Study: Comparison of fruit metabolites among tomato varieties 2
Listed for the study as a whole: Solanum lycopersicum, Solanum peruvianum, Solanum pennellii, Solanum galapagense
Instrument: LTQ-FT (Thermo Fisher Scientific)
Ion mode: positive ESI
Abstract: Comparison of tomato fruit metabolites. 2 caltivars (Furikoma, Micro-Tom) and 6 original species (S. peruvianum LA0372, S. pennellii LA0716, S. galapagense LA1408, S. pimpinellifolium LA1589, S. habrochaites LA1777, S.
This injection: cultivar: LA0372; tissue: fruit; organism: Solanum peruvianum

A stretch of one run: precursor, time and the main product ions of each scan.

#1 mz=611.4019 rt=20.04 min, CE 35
Intense (>30%): 303.1567	593.3666
Moderate (5-30%): 464.8796

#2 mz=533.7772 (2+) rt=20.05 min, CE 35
Intense (>30%): 371.2249	412.3875	490.1855	497.2813	515.2657
Moderate (5-30%): 209.1936	281.2104	285.4847	286.2591	294.2962	341.2343	353.2085	362.0704	377.2318	387.2710	449.5197	451.4767	471.7930	474.2585	516.3964	524.5998	841.2709

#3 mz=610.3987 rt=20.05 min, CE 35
Intense (>30%): 592.4044
Moderate (5-30%): 398.2299	449.2900

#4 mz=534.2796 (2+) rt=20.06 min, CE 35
Intense (>30%): 293.9339	372.1970	387.1981	498.3726	516.1196
Moderate (5-30%): 231.3063	286.0132	369.2772	370.1407	371.4642	411.7428	413.1823	444.3422	452.5692	489.7577	490.4904	510.8406	517.1393	519.6360	581.5123	801.3445	836.2881

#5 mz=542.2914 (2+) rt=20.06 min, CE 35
Intense (>30%): 247.5913	395.2689	457.2823	491.7441	524.3896	649.0530	736.7580	737.9828
Moderate (5-30%): 236.6385	238.2209	341.3097	365.0271	488.2440	494.3451	498.1602	506.1526	510.6420	523.7857	525.3794	529.6723	530.5934	626.3486

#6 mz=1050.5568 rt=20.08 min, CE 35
Intense (>30%): 1032.4702
Moderate (5-30%): 414.3934	576.4733
Faint (<5%): 432.4637

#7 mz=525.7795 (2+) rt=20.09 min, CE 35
Intense (>30%): 363.1402	443.8704	464.7687	481.4496	489.3447	507.3527	514.0605
Moderate (5-30%): 150.2131	173.2294	211.2602	235.1212	277.3666	282.3774	295.1772	304.0740	322.3895	340.7293	361.6761	374.3485	401.2726	516.3469	558.6328

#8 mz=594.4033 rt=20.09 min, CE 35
Intense (>30%): 576.3909
Moderate (5-30%): 577.2235

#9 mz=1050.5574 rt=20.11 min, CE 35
Intense (>30%): 1032.4365
Moderate (5-30%): 414.3726	576.3635

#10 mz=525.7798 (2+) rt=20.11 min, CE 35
Intense (>30%): 464.6258	498.1617	507.0421	508.3441
Moderate (5-30%): 249.4207	259.3185	285.0890	287.3021	303.1733	354.8834	368.5360	390.2161	395.3294	404.3015	414.1284	438.9740	448.2122	463.2151	471.2441	493.1640	495.4566	741.4278

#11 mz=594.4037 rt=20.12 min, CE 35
Intense (>30%): 576.3760
Moderate (5-30%): 577.2178

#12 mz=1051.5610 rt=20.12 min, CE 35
Intense (>30%): 1032.4425	1033.4546
Moderate (5-30%): 414.3682	576.4921
Faint (<5%): 415.3263	432.3474

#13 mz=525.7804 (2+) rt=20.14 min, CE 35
Intense (>30%): 209.5080	278.2474	317.0609	348.3007	363.9338	369.4793	452.2358	466.5208	489.3874	508.3723	517.2503	824.5743
Moderate (5-30%): 262.8954	345.2870	391.2178	397.2516	405.3843	429.7369	435.2026	470.1283	490.2107	576.2663

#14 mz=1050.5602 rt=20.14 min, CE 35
Intense (>30%): 1032.5305
Moderate (5-30%): 414.4753	432.3842
Faint (<5%): 576.4942	594.3008

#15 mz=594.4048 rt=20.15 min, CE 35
Intense (>30%): 576.4030

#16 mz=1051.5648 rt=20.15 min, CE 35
Intense (>30%): 1032.7046	1033.5361
Moderate (5-30%): 414.2889

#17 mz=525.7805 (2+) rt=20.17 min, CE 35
Intense (>30%): 327.3400	363.1804	489.4918	507.4052	517.9457	559.9705	728.8099
Moderate (5-30%): 167.1564	273.9670	274.9451	282.1503	303.1847	335.9664	347.2805	352.9655	358.4954	395.2189	404.4697	464.2371	466.2635	479.2856	543.1299

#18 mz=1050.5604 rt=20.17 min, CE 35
Intense (>30%): 1032.4434
Moderate (5-30%): 414.3211	576.4318
Faint (<5%): 432.3508

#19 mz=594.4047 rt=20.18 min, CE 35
Intense (>30%): 576.4305
Moderate (5-30%): 577.2734

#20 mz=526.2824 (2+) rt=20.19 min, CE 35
Intense (>30%): 480.4031	490.6620	508.1035	753.0425
Moderate (5-30%): 164.2323	165.1324	171.0535	228.0501	277.2952	323.4852	352.1501	369.9437	396.9550	405.4249	444.7343	445.7283	453.3080	460.6824	486.8804	491.5168	805.1274	866.5790

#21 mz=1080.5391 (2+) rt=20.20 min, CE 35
Intense (>30%): 444.3052	462.3076	606.2637	624.4202	852.3123
Moderate (5-30%): 570.2947	732.4244	762.3008	768.3075	771.4149	786.4337	843.3181	900.1329	918.3390	930.4308	990.3567	999.3599	1014.4231	1062.2686	1536.3124
Faint (<5%): 456.5044	948.2476

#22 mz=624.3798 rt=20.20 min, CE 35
Intense (>30%): 606.3289
Moderate (5-30%): 255.2345	273.2055	435.1757	444.3087

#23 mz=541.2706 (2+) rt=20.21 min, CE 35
Intense (>30%): 736.5009
Moderate (5-30%): 441.1795	487.4602	491.4370	498.5165	509.5268	519.7375	523.3171	525.6493	529.3837	531.7507	574.4446
Faint (<5%): 350.8296	504.3935	522.5687

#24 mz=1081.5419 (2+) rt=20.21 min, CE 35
Intense (>30%): 444.3545	462.2689	463.3336	606.3034	607.4089	624.2974	625.2589	852.8496
Moderate (5-30%): 445.3871	762.8136	768.3533	769.4320	771.8191	787.1944	843.7098	844.4075	901.4155	919.1375	948.4357	991.1753	999.7983	1063.0820

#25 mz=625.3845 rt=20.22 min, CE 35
Intense (>30%): 607.3190
Moderate (5-30%): 256.2433	273.3439	436.3613
Faint (<5%): 255.1971

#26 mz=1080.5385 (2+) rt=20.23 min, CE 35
Intense (>30%): 444.3785	462.2535	606.3696	624.3519	852.3406
Moderate (5-30%): 570.3695	738.4118	762.1743	768.3291	771.2553	786.2883	843.2896	900.1737	918.3000	990.2548	999.3802	1014.3838	1062.2260	1536.4005
Faint (<5%): 732.4042	948.2878	1005.1373

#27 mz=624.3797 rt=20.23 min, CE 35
Intense (>30%): 606.3608
Moderate (5-30%): 255.2299	273.3015	435.2087
Faint (<5%): 444.3860

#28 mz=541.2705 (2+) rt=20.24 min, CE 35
Intense (>30%): 736.3843	737.0201
Moderate (5-30%): 491.4926	497.7556	509.8072	525.8987	680.1712
Faint (<5%): 523.2277

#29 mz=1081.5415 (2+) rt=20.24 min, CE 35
Intense (>30%): 444.3090	462.2871	463.3925	606.2515	624.3573	843.7626	852.6881
Moderate (5-30%): 445.3599	570.5706	607.2643	625.3704	762.6405	768.2250	769.1619	771.7300	786.3892	853.4629	990.9075	1000.0312	1015.0624	1062.5244	1063.2603

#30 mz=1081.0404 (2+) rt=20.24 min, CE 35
Intense (>30%): 444.3206	462.3003	606.2943	624.3260	852.5070
Moderate (5-30%): 445.4237	463.3290	570.6925	607.4001	625.3870	762.4464	768.3554	771.5688	786.2216	843.5923	900.2390	918.2408	930.3210	948.1394	990.5778	999.6060	1062.3229

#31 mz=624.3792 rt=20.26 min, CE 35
Intense (>30%): 606.3201
Moderate (5-30%): 255.1835	273.3176	435.2633
Faint (<5%): 444.2220

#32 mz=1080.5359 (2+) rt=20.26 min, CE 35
Intense (>30%): 444.3513	462.3431	606.4030	624.3475	852.2809
Moderate (5-30%): 570.2493	768.4401	771.2734	786.3843	843.3510	900.2223	918.3071	930.5535	948.2161	990.2604	999.2623	1014.3330	1062.2479	1536.6066
Faint (<5%): 762.1851	929.9111

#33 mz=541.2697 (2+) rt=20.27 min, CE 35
Intense (>30%): 736.5969
Moderate (5-30%): 491.3654	497.9036	509.7465	737.4849

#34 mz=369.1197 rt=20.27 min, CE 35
Intense (>30%): 177.0712
Moderate (5-30%): 145.0676

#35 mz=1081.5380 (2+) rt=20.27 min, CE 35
Intense (>30%): 444.3676	462.2001	606.3241	624.3163	625.3938	843.8243	852.6854	1063.2092
Moderate (5-30%): 445.3727	463.3350	607.3474	762.6986	768.1892	769.3652	771.9348	787.2280	901.4135	931.3365	991.1349	1000.1617	1005.7947	1537.2599

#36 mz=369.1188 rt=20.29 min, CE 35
Intense (>30%): 177.0736
Moderate (5-30%): 144.9764

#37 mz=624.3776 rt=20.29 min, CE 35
Intense (>30%): 606.3354
Moderate (5-30%): 255.2765	273.2503	435.1906
Faint (<5%): 444.3096

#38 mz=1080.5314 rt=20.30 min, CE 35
Intense (>30%): 444.3734	462.3916	606.2930	624.4269	1062.3326
Moderate (5-30%): 414.4081	432.5250	576.4489	615.4215	623.6763	753.2801	762.1880	768.2060	786.2271	843.1288	852.1921	900.2279	917.9270	948.2201	999.3706	1032.3099	1048.4958

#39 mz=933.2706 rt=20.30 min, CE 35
Intense (>30%): 317.1295	771.0923
Moderate (5-30%): 479.0828
Faint (<5%): 302.1443

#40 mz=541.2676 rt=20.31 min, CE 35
Intense (>30%): 491.3727	509.7383	525.6534
Moderate (5-30%): 453.7118	456.3212	497.8046	522.1929	523.2337	524.5560
Faint (<5%): 519.3552	533.4396

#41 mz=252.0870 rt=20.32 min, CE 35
Intense (>30%): 134.0398	233.9951
Faint (<5%): 115.9971

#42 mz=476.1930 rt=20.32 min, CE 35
Intense (>30%): 314.1599
Moderate (5-30%): 177.2102	458.2871	459.3011

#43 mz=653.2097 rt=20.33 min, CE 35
Intense (>30%): 592.4056	593.5012
Moderate (5-30%): 545.3082	574.4747	575.4144	591.4863	634.5483	635.3750
Faint (<5%): 319.1992

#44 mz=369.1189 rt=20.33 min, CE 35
Intense (>30%): 177.0931	193.1360	235.1540
Moderate (5-30%): 145.1111	197.1401	215.0856	277.1368	333.1147	351.1539
Faint (<5%): 141.0529	187.0670	305.1644	328.2666

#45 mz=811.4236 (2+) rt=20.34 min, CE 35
Intense (>30%): 680.3718	736.7733	737.4678	788.5026
Moderate (5-30%): 666.4434	723.0270	727.9280	793.9826	1066.5022	1164.4973	1165.5129	1166.6292	1221.7307	1222.6499
Faint (<5%): 793.1711	995.5508	1065.4326

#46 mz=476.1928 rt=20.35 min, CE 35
Intense (>30%): 314.2040
Moderate (5-30%): 177.1292	458.1836
Faint (<5%): 459.1749

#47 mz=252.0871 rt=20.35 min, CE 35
Intense (>30%): 134.0220	234.0169
Moderate (5-30%): 116.0810

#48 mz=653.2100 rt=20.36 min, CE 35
Intense (>30%): 592.3444	593.3558
Moderate (5-30%): 491.1793	574.3884	575.4504	634.3420	635.3968
Faint (<5%): 325.1813	545.1783

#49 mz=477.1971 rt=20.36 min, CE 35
Intense (>30%): 314.2433	315.1940
Moderate (5-30%): 177.0551	178.0855	301.3195	330.1856	348.3232	387.2486	423.1238	459.3050	460.2809	468.3247
Faint (<5%): 293.1029	404.2220	415.1792	441.0641	456.8069

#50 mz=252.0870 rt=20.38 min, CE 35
Intense (>30%): 134.0440	234.0326

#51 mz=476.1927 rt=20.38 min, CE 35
Intense (>30%): 314.2674
Moderate (5-30%): 177.1202	458.2058
Faint (<5%): 459.2519

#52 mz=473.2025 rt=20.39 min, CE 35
Intense (>30%): 207.0257	455.1627
Moderate (5-30%): 147.1222	163.0898	189.1854	225.0334	227.1057	247.3092	248.9595	255.0389	311.1693	342.4072	377.3961	378.2913	425.1125	426.2164	428.2340	429.1734	436.9183	438.2878	454.3256	464.3560

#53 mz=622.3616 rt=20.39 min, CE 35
Intense (>30%): 435.2073	604.1835
Moderate (5-30%): 442.3563
Faint (<5%): 273.3107

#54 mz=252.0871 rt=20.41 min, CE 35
Intense (>30%): 134.0276	234.0635
Faint (<5%): 116.0676

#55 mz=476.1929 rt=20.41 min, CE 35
Intense (>30%): 314.1247
Moderate (5-30%): 177.1116	458.2748

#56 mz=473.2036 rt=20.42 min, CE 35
Intense (>30%): 207.1289	454.9894
Moderate (5-30%): 161.0443	189.1880	231.2689	243.2857	245.1445	248.9139	282.9875	291.1918	293.3429	297.1248	311.0663	342.2075	353.2822	391.7066	413.2646	437.1740	446.4537	455.9689
Faint (<5%): 307.1819	427.0585

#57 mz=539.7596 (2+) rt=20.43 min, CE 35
Intense (>30%): 503.2067	504.3029	521.1898	522.3360
Moderate (5-30%): 196.1802	315.1196	323.2235	339.1572	346.8628	349.1122	361.5496	363.6745	377.2189	449.2008	453.2554	468.2938	485.1264	486.3808	495.1313	506.8779	530.2567	556.1025

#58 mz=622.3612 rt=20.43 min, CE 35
Intense (>30%): 435.1805	604.2209
Moderate (5-30%): 255.2309	442.3339

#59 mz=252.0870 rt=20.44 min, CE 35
Intense (>30%): 134.1515	234.0286

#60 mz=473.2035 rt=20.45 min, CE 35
Intense (>30%): 207.1058	454.9070
Moderate (5-30%): 225.1262	231.2453	249.1601	311.2570	378.1930	413.4981	427.2977	436.2550	437.2207
Faint (<5%): 189.0912	247.1810	342.2407	382.3327

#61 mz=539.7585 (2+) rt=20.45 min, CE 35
Intense (>30%): 503.4390	521.2906	522.3146
Moderate (5-30%): 342.2179	361.3060	369.1107	375.1810	377.2709	379.8344	401.2315	407.5214	411.3499	424.1235	450.0454	467.1909	468.3809	485.2891	486.2653	504.3258	530.2217	530.8901	648.0231

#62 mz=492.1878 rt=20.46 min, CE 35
Intense (>30%): 330.2655	474.2679
Moderate (5-30%): 177.1930	189.0604	277.1562	294.2587	353.1578	358.1598	362.7670	381.4374	413.4141	430.4285	432.4092	438.1855	447.9124	456.4692	464.2134	483.3665
Faint (<5%): 288.0125	417.1698	422.4470	442.1883

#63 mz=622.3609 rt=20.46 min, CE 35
Intense (>30%): 435.3026	604.1735
Moderate (5-30%): 255.2177
Faint (<5%): 442.3214
